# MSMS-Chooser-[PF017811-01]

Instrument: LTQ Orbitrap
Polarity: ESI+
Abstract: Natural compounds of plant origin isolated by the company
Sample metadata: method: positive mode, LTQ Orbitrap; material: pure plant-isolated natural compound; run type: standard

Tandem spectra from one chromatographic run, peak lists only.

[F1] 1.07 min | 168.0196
78.0137: 100 | 62.9905: 66 | 108.0163: 49 | 150.9508: 43 | 134.9558: 42 | 79.0215: 39 | 138.0178: 29 | 152.9664: 25 | 61.0112: 23 | 144.9876: 21 | 114.9858: 15 | 123.9912: 15 | 134.9197: 11 | 62.0190: 10 | 131.0067: 8 | 99.0111: 7 | 145.9853: 7 | 129.0126: 6 | 80.0094: 5 | 90.9479: 5 | 72.9375: 5 | 64.9863: 5

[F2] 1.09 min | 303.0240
224.9459: 100 | 62.0192: 91 | 165.0065: 53 | 223.9437: 45 | 225.0092: 36 | 63.0225: 27 | 61.0114: 16 | 71.9299: 16 | 242.9568: 14 | 137.0121: 10 | 180.9552: 10 | 151.9589: 9 | 146.9954: 9 | 179.9532: 9 | 183.0169: 9 | 72.9377: 8 | 161.9431: 8 | 63.0185: 7 | 224.9121: 7 | 90.9480: 7 | 127.8866: 6 | 136.8720: 6

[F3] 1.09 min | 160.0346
81.0173: 100 | 79.0216: 76 | 82.0206: 65 | 80.0249: 61 | 80.0208: 21 | 118.0014: 5 | 65.9940: 4 | 63.9982: 4

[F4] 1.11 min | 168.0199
78.0138: 100 | 62.9906: 62 | 150.9510: 41 | 79.0216: 40 | 134.9560: 39 | 108.0165: 37 | 138.0180: 26 | 144.9879: 24 | 152.9665: 22 | 61.0113: 21 | 123.9913: 17 | 114.9861: 14 | 62.0191: 10 | 134.9199: 9 | 129.0132: 8 | 80.0095: 7 | 145.9857: 6 | 99.0115: 5 | 131.0070: 4 | 72.9377: 4 | 152.9303: 4 | 90.9481: 4

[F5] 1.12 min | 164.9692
114.9859: 100 | 123.9912: 93 | 79.0216: 90 | 62.0191: 72 | 150.9508: 36 | 144.9876: 36 | 134.9196: 25 | 84.9600: 16 | 152.9301: 7 | 122.9936: 5 | 61.0112: 4 | 72.9377: 4

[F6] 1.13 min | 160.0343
81.0174: 100 | 79.0216: 74 | 82.0207: 72 | 80.0250: 71 | 80.0208: 22 | 118.0015: 8 | 65.9940: 5 | 63.9983: 4 | 108.9961: 4 | 116.0048: 3

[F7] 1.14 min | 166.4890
78.0138: 100 | 79.0217: 69 | 62.9906: 64 | 84.9601: 40 | 62.0192: 40 | 61.0112: 29 | 150.9509: 25 | 114.9862: 25 | 88.9530: 22 | 134.9563: 22 | 148.9558: 19 | 132.9604: 17 | 123.9914: 16 | 143.9892: 15 | 124.9899: 15 | 150.9714: 14 | 144.9872: 14 | 73.0652: 13 | 157.0110: 13 | 115.9841: 11 | 81.0177: 10 | 145.9856: 10

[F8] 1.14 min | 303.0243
62.0191: 100 | 224.9453: 99 | 165.0064: 65 | 223.9441: 43 | 63.0224: 24 | 225.0094: 23 | 61.0113: 22 | 242.9547: 16 | 63.0185: 12 | 71.9297: 12 | 55.9351: 10 | 137.0114: 9 | 72.9377: 9 | 180.9554: 9 | 224.9102: 8 | 162.9461: 8 | 183.0180: 7 | 146.9970: 7 | 118.9248: 7 | 90.9480: 7 | 103.0334: 7 | 70.0389: 7

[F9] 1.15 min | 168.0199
78.0138: 100 | 62.9905: 66 | 108.0164: 56 | 150.9509: 43 | 134.9559: 41 | 79.0216: 40 | 152.9666: 30 | 138.0180: 29 | 61.0113: 25 | 144.9877: 21 | 123.9913: 15 | 114.9861: 15 | 62.0191: 11 | 99.0112: 10 | 134.9195: 9 | 80.0095: 8 | 145.9856: 6 | 129.0125: 6 | 152.9303: 6 | 90.9480: 5 | 131.0070: 5 | 72.9377: 5

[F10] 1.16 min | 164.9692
114.9860: 100 | 79.0216: 94 | 123.9913: 85 | 62.0191: 64 | 150.9510: 44 | 144.9877: 43 | 84.9600: 22 | 134.9196: 19 | 152.9303: 8 | 61.0112: 7 | 113.9885: 7 | 85.0294: 5 | 149.9435: 4 | 116.9654: 3 | 65.9776: 3

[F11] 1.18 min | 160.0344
81.0175: 100 | 79.0217: 78 | 82.0208: 67 | 80.0251: 64 | 80.0210: 24 | 118.0013: 7 | 63.9984: 5 | 65.9942: 4 | 116.0052: 3

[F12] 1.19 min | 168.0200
78.0138: 100 | 62.9905: 58 | 108.0164: 52 | 150.9509: 39 | 79.0216: 37 | 134.9560: 37 | 138.0181: 31 | 144.9876: 22 | 61.0113: 21 | 152.9665: 21 | 123.9914: 14 | 114.9861: 14 | 62.0192: 10 | 134.9195: 9 | 129.0127: 8 | 80.0096: 7 | 131.0069: 7 | 145.9855: 5 | 72.9376: 5 | 64.9863: 5 | 90.9480: 4 | 89.9404: 4

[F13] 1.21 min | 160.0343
81.0173: 100 | 79.0216: 71 | 82.0206: 67 | 80.0249: 61 | 80.0208: 18 | 118.0013: 8 | 116.0050: 5 | 63.9983: 4 | 65.9941: 4 | 108.9961: 4

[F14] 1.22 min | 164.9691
123.9912: 100 | 114.9858: 99 | 79.0215: 86 | 62.0190: 51 | 144.9875: 42 | 150.9511: 33 | 84.9600: 28 | 134.9196: 18 | 105.9809: 10 | 115.9808: 7 | 61.0113: 6 | 86.9560: 6 | 152.9305: 6 | 122.9935: 4 | 102.9696: 4 | 128.0836: 4 | 116.9086: 4

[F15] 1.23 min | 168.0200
78.0139: 100 | 62.9906: 60 | 108.0165: 49 | 150.9509: 47 | 134.9560: 45 | 79.0217: 39 | 138.0181: 31 | 61.0113: 23 | 152.9667: 22 | 144.9878: 18 | 123.9914: 15 | 114.9859: 14 | 134.9197: 10 | 62.0192: 10 | 99.0112: 9 | 129.0128: 8 | 145.9854: 6 | 80.0097: 6 | 131.0073: 6 | 152.9304: 5 | 72.9376: 4 | 90.9480: 4

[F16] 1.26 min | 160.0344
81.0174: 100 | 80.0249: 66 | 79.0216: 65 | 82.0206: 59 | 80.0208: 18 | 118.0014: 8 | 116.0051: 5 | 63.9984: 4 | 117.0029: 3 | 65.9941: 3 | 106.9998: 3

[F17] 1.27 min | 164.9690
114.9860: 100 | 123.9913: 86 | 79.0217: 76 | 62.0191: 51 | 144.9875: 32 | 150.9510: 28 | 84.9599: 24 | 134.9195: 17 | 105.9804: 8 | 92.0044: 6 | 61.0113: 6 | 152.9299: 5 | 115.9814: 5 | 101.9255: 4 | 86.9559: 4 | 116.9092: 4 | 91.8947: 4

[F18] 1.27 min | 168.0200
78.0138: 100 | 62.9905: 67 | 108.0164: 56 | 134.9559: 44 | 79.0216: 43 | 150.9509: 42 | 138.0180: 34 | 152.9666: 27 | 61.0113: 26 | 144.9877: 25 | 123.9913: 16 | 134.9196: 12 | 62.0191: 9 | 114.9858: 8 | 80.0096: 7 | 99.0113: 7 | 129.0127: 7 | 131.0068: 6 | 145.9857: 6 | 89.9401: 6 | 90.9480: 5 | 152.9301: 5

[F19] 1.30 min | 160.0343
81.0174: 100 | 79.0217: 83 | 82.0207: 71 | 80.0250: 67 | 80.0209: 24 | 118.0013: 10 | 116.0051: 10 | 63.9984: 5 | 65.9942: 4 | 72.0813: 3

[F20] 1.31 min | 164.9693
79.0215: 100 | 123.9912: 99 | 114.9860: 85 | 62.0191: 75 | 150.9506: 42 | 84.9600: 42 | 144.9876: 38 | 134.9199: 23 | 61.0113: 8 | 152.9299: 7 | 122.9934: 7 | 149.9423: 6 | 71.9298: 5 | 60.0265: 4 | 73.0609: 4

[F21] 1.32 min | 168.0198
78.0138: 100 | 62.9905: 67 | 108.0164: 60 | 134.9560: 47 | 150.9510: 45 | 79.0216: 42 | 138.0181: 40 | 152.9665: 26 | 144.9877: 25 | 61.0113: 25 | 114.9860: 16 | 123.9913: 15 | 134.9193: 14 | 129.0126: 12 | 62.0191: 11 | 145.9857: 8 | 80.0096: 7 | 99.0113: 7 | 131.0070: 6 | 72.9376: 6 | 152.9298: 5 | 90.9479: 5

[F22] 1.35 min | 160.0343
81.0174: 100 | 79.0217: 76 | 82.0208: 66 | 80.0251: 63 | 80.0209: 20 | 118.0013: 11 | 116.0050: 9 | 65.9941: 4 | 92.0037: 3 | 63.9985: 3 | 55.9350: 3

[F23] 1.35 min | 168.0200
78.0139: 100 | 62.9906: 64 | 108.0165: 58 | 79.0217: 52 | 134.9559: 46 | 150.9511: 43 | 138.0181: 34 | 144.9878: 29 | 152.9665: 24 | 61.0113: 19 | 123.9912: 16 | 114.9859: 15 | 134.9198: 13 | 62.0191: 9 | 131.0068: 7 | 145.9861: 7 | 152.9302: 6 | 71.9298: 6 | 80.0096: 5 | 72.9375: 5 | 136.9521: 5 | 99.0113: 5

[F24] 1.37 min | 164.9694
79.0217: 100 | 114.9861: 100 | 123.9914: 96 | 62.0191: 70 | 144.9879: 54 | 84.9600: 39 | 150.9509: 37 | 134.9196: 28 | 122.9934: 7 | 152.9306: 7 | 105.9809: 7 | 102.9701: 5 | 97.0940: 5 | 78.8945: 5 | 51.0062: 4 | 82.9492: 4

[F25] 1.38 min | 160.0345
81.0173: 100 | 79.0215: 77 | 82.0206: 73 | 80.0249: 68 | 80.0208: 21 | 118.0013: 16 | 116.0049: 12 | 117.0031: 8 | 72.0811: 5 | 65.9941: 4 | 63.9982: 4 | 106.9996: 3 | 108.9963: 3

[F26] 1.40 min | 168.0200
78.0138: 100 | 62.9905: 64 | 108.0164: 60 | 134.9560: 46 | 79.0215: 46 | 150.9509: 41 | 138.0179: 27 | 152.9666: 25 | 61.0113: 23 | 144.9877: 22 | 134.9197: 16 | 114.9858: 15 | 123.9913: 12 | 62.0191: 11 | 80.0095: 8 | 99.0112: 8 | 129.0126: 8 | 152.9302: 7 | 90.9478: 7 | 131.0064: 6 | 72.9376: 6 | 145.9853: 5

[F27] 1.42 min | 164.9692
114.9860: 100 | 123.9913: 88 | 79.0216: 79 | 62.0191: 66 | 144.9877: 33 | 134.9196: 32 | 150.9509: 32 | 84.9600: 25 | 105.9810: 11 | 152.9306: 8 | 61.0113: 7 | 102.9701: 7 | 86.9561: 6 | 113.9887: 5 | 72.1071: 4 | 127.8684: 4

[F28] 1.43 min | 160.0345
81.0174: 100 | 79.0216: 78 | 80.0249: 64 | 82.0207: 57 | 116.0050: 16 | 80.0208: 16 | 118.0015: 15 | 108.9963: 7 | 106.9999: 6 | 117.0032: 4 | 65.9941: 4 | 63.9984: 4 | 55.9350: 3

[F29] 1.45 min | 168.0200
78.0138: 100 | 62.9905: 59 | 108.0164: 56 | 134.9559: 43 | 150.9510: 37 | 79.0216: 37 | 61.0113: 27 | 152.9667: 25 | 138.0182: 24 | 144.9876: 23 | 123.9914: 17 | 114.9862: 13 | 134.9197: 12 | 62.0192: 10 | 99.0115: 6 | 152.9306: 6 | 129.0127: 5 | 116.9090: 5 | 80.0097: 4 | 131.0070: 4 | 90.9480: 4 | 151.9518: 3

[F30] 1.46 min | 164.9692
114.9860: 100 | 79.0216: 84 | 123.9912: 73 | 62.0191: 58 | 84.9600: 49 | 150.9510: 36 | 144.9875: 33 | 134.9195: 19 | 86.9561: 9 | 113.9883: 7 | 105.9811: 6 | 115.9815: 6 | 72.0444: 5 | 99.1062: 4

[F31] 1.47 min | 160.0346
81.0174: 100 | 79.0217: 73 | 82.0207: 65 | 80.0250: 62 | 80.0209: 24 | 116.0052: 19 | 118.0015: 15 | 117.0033: 6 | 108.9966: 5 | 65.9940: 4 | 113.9637: 4 | 107.0001: 3 | 63.9982: 3 | 86.0038: 3

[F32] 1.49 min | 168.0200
78.0138: 100 | 62.9905: 74 | 108.0165: 63 | 79.0217: 44 | 150.9509: 41 | 134.9559: 40 | 138.0179: 31 | 61.0113: 31 | 144.9878: 24 | 152.9665: 23 | 114.9860: 21 | 134.9200: 16 | 129.0126: 9 | 123.9911: 9 | 62.0191: 9 | 152.9304: 9 | 99.0112: 6 | 90.9477: 6 | 80.0097: 6 | 64.9862: 5 | 89.9400: 5 | 72.9376: 5

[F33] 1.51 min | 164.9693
114.9859: 100 | 123.9911: 91 | 79.0217: 84 | 62.0191: 71 | 84.9599: 53 | 144.9876: 40 | 150.9512: 32 | 134.9196: 25 | 102.9705: 11 | 130.0486: 6 | 86.9561: 6 | 58.9549: 5 | 64.9797: 5

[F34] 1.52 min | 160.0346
81.0174: 100 | 79.0217: 74 | 80.0250: 69 | 82.0206: 61 | 118.0013: 23 | 116.0051: 22 | 80.0209: 17 | 107.0001: 6 | 108.9967: 6 | 113.9635: 5 | 117.0028: 5 | 65.9942: 4 | 72.0812: 4 | 63.9984: 4 | 118.9997: 4 | 127.0070: 3 | 56.9353: 3

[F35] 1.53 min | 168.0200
78.0137: 100 | 62.9905: 64 | 108.0163: 60 | 79.0215: 42 | 150.9506: 41 | 134.9557: 35 | 138.0176: 32 | 144.9877: 24 | 152.9662: 23 | 61.0112: 22 | 134.9194: 21 | 129.0121: 14 | 123.9908: 13 | 114.9858: 13 | 62.0190: 10 | 152.9304: 9 | 99.0114: 8 | 72.9375: 7 | 90.9479: 7 | 131.0069: 7 | 64.9862: 7 | 79.0172: 6

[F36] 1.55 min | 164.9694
123.9913: 100 | 79.0216: 81 | 114.9859: 80 | 62.0191: 63 | 84.9600: 63 | 144.9879: 51 | 150.9510: 30 | 134.9196: 28 | 105.9809: 11 | 115.9810: 8 | 152.9301: 8 | 86.9558: 8 | 102.9705: 7 | 160.1084: 7 | 61.0113: 7

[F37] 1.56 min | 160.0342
81.0174: 100 | 79.0216: 75 | 82.0207: 60 | 80.0250: 57 | 116.0049: 28 | 80.0209: 22 | 118.0015: 16 | 106.9997: 13 | 108.9965: 8 | 117.0029: 6 | 65.9939: 5 | 125.0104: 5 | 113.9636: 5 | 86.0039: 4 | 56.9354: 4 | 92.0047: 4 | 55.9350: 4 | 63.9981: 4

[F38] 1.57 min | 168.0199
78.0137: 100 | 62.9905: 74 | 108.0164: 54 | 134.9558: 48 | 79.0215: 46 | 150.9511: 45 | 138.0182: 37 | 61.0112: 31 | 144.9872: 25 | 152.9670: 25 | 134.9198: 20 | 123.9912: 17 | 114.9862: 16 | 62.0190: 16 | 152.9299: 9 | 72.9376: 9 | 90.9477: 7 | 116.9090: 7 | 99.0109: 6 | 129.0125: 6 | 89.9398: 6 | 159.0061: 5

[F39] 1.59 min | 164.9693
123.9911: 100 | 79.0215: 95 | 114.9859: 93 | 62.0191: 77 | 84.9599: 69 | 150.9510: 30 | 144.9877: 24 | 134.9196: 16 | 102.9700: 14 | 86.9562: 8 | 152.9289: 7 | 150.9330: 6 | 61.0113: 6

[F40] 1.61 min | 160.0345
81.0174: 100 | 79.0216: 68 | 82.0207: 66 | 80.0250: 57 | 116.0051: 36 | 118.0014: 21 | 80.0209: 20 | 106.9999: 12 | 117.0029: 8 | 125.0107: 6 | 65.9941: 5 | 55.9350: 5 | 72.0812: 4 | 72.9376: 4 | 108.9963: 4 | 153.9547: 4 | 86.0042: 4 | 129.9516: 3

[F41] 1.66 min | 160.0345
81.0174: 100 | 79.0217: 78 | 82.0207: 72 | 80.0250: 69 | 116.0052: 45 | 80.0209: 25 | 118.0015: 14 | 117.0030: 12 | 107.0000: 9 | 55.9351: 8 | 86.0037: 7 | 108.9959: 6 | 65.9942: 4 | 72.0812: 4 | 63.9982: 4 | 153.9558: 4 | 90.9482: 4 | 113.9632: 4 | 125.0103: 4 | 137.9612: 3

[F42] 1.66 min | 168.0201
78.0139: 100 | 62.9906: 62 | 108.0165: 56 | 79.0217: 47 | 150.9511: 38 | 134.9560: 38 | 138.0177: 29 | 144.9881: 28 | 152.9664: 23 | 61.0112: 23 | 134.9198: 20 | 114.9860: 17 | 123.9913: 14 | 99.0115: 10 | 129.0125: 10 | 152.9304: 10 | 62.0191: 7 | 131.0071: 6 | 72.9376: 6 | 116.9089: 6 | 64.9864: 5 | 90.9478: 5

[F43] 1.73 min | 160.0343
81.0174: 100 | 79.0216: 80 | 82.0206: 66 | 80.0250: 63 | 116.0049: 41 | 80.0208: 25 | 118.0017: 17 | 107.0000: 15 | 117.0029: 12 | 55.9351: 11 | 125.0107: 6 | 65.9940: 6 | 127.0070: 5 | 72.0815: 5 | 136.9482: 4 | 88.0003: 4 | 73.9459: 4 | 63.9984: 4 | 66.9974: 4 | 125.9604: 4 | 131.9741: 4 | 134.8368: 3

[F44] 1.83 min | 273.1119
195.9483: 100 | 213.9591: 49 | 151.9586: 32 | 118.9248: 28 | 61.0114: 18 | 105.9168: 18 | 133.9479: 16 | 135.9272: 15 | 136.9354: 13 | 90.9478: 12 | 153.9379: 12 | 117.9169: 12 | 62.0190: 10 | 165.9374: 10 | 79.0215: 9 | 55.9350: 7 | 71.9297: 7 | 102.9477: 6 | 194.9904: 5 | 181.1013: 5 | 72.9377: 5 | 108.9578: 4

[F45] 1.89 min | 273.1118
195.9485: 100 | 213.9591: 46 | 151.9588: 31 | 118.9248: 26 | 135.9273: 21 | 90.9478: 18 | 61.0112: 16 | 105.9168: 15 | 117.9166: 15 | 133.9482: 15 | 55.9350: 11 | 62.0191: 10 | 136.9348: 10 | 194.9888: 9 | 71.9299: 9 | 79.0215: 8 | 108.9583: 6 | 165.9378: 6 | 72.9375: 6 | 213.0009: 6 | 102.9469: 5 | 161.1914: 5

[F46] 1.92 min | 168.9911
159.0064: 100 | 139.0157: 19 | 61.0113: 17 | 78.0137: 14 | 108.0162: 13 | 150.9507: 12 | 143.0116: 11 | 109.0151: 10 | 80.0098: 10 | 86.9558: 8 | 159.0338: 7 | 79.0215: 7 | 134.9564: 7 | 131.0063: 6 | 53.9335: 5

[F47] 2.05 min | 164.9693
84.9599: 100 | 123.9913: 58 | 79.0216: 51 | 114.9857: 51 | 62.0191: 43 | 150.9508: 20 | 144.9875: 15 | 134.9193: 12 | 122.9935: 11 | 102.9701: 10 | 86.9640: 10 | 86.9560: 7 | 62.9213: 7

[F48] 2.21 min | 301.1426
223.9430: 100 | 62.0190: 80 | 241.9532: 14 | 179.9535: 12 | 71.9298: 10 | 161.9431: 8 | 55.9350: 7 | 151.9586: 6 | 61.0111: 6 | 90.9478: 5 | 178.9457: 4 | 72.9375: 4 | 301.1387: 3 | 116.9088: 3 | 105.9169: 3 | 118.9247: 3

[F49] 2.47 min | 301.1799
223.9433: 100 | 62.0191: 70 | 241.9537: 17 | 161.9426: 14 | 179.9536: 12 | 71.9297: 11 | 169.1010: 8 | 61.0113: 6 | 118.9241: 6 | 283.1687: 5 | 134.9193: 5 | 72.9375: 5 | 55.9350: 5 | 167.0851: 5 | 151.9584: 5 | 105.9170: 4 | 255.1730: 4 | 90.9478: 4 | 178.9451: 4 | 180.9839: 3 | 116.9087: 3 | 91.0543: 3

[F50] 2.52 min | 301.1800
223.9431: 100 | 62.0191: 76 | 241.9534: 14 | 179.9530: 10 | 71.9298: 10 | 161.9425: 7 | 72.9374: 7 | 169.1007: 6 | 61.0114: 6 | 151.9581: 6 | 90.9480: 6 | 178.9454: 5 | 89.9403: 4 | 91.0543: 4 | 87.9069: 4 | 180.9836: 4 | 92.0039: 4 | 142.1798: 4 | 150.9512: 4 | 152.0197: 3 | 283.1688: 3 | 105.9165: 3

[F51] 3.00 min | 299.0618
299.0607: 100 | 283.0297: 20 | 167.0848: 20 | 90.9768: 17 | 266.9981: 12 | 193.1008: 5 | 235.1468: 5 | 284.3557: 5 | 281.0519: 5 | 209.1066: 4 | 73.0471: 4 | 131.8393: 4

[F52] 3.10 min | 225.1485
225.1481: 100 | 165.0060: 57 | 137.0115: 25 | 155.0222: 12 | 62.0189: 12 | 64.0148: 10 | 183.0170: 9 | 201.9738: 7 | 196.1414: 7 | 67.0873: 6 | 56.9468: 5

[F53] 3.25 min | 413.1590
267.0856: 100 | 413.1596: 45 | 252.0624: 23 | 241.0705: 18 | 237.0393: 15 | 226.0469: 9 | 176.0820: 6 | 225.7816: 6 | 173.1003: 5 | 67.9652: 5 | 59.0641: 4

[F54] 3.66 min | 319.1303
180.9839: 100 | 84.9600: 63 | 162.9733: 53 | 240.9869: 38 | 319.1295: 24 | 198.9948: 8 | 237.1651: 7 | 315.1724: 6 | 200.7846: 6 | 60.9334: 5

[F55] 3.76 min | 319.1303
180.9838: 100 | 84.9600: 73 | 162.9731: 57 | 240.9876: 43 | 319.1299: 37 | 198.9940: 11 | 275.1425: 10 | 198.2501: 6

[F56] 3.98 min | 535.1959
535.1932: 100 | 205.0101: 11 | 239.0155: 11 | 54.0141: 5

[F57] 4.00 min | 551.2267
551.2253: 100 | 373.1406: 79 | 405.1656: 22 | 399.1049: 12 | 253.0476: 8 | 479.2765: 7 | 455.7605: 7 | 371.3647: 6 | 177.8698: 6 | 163.8150: 6

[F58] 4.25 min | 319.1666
319.1661: 100 | 180.9839: 49 | 162.9737: 34 | 84.9599: 31 | 240.9868: 18 | 198.9949: 5

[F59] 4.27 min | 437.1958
437.1953: 100 | 211.0597: 17 | 405.1709: 11 | 377.1765: 10 | 69.0341: 8 | 287.0922: 7 | 239.8699: 6 | 243.2675: 6 | 299.3504: 6 | 400.8541: 5 | 54.0545: 4

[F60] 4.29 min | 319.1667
319.1668: 100 | 180.9839: 22 | 162.9733: 17 | 240.9871: 10 | 84.9601: 9
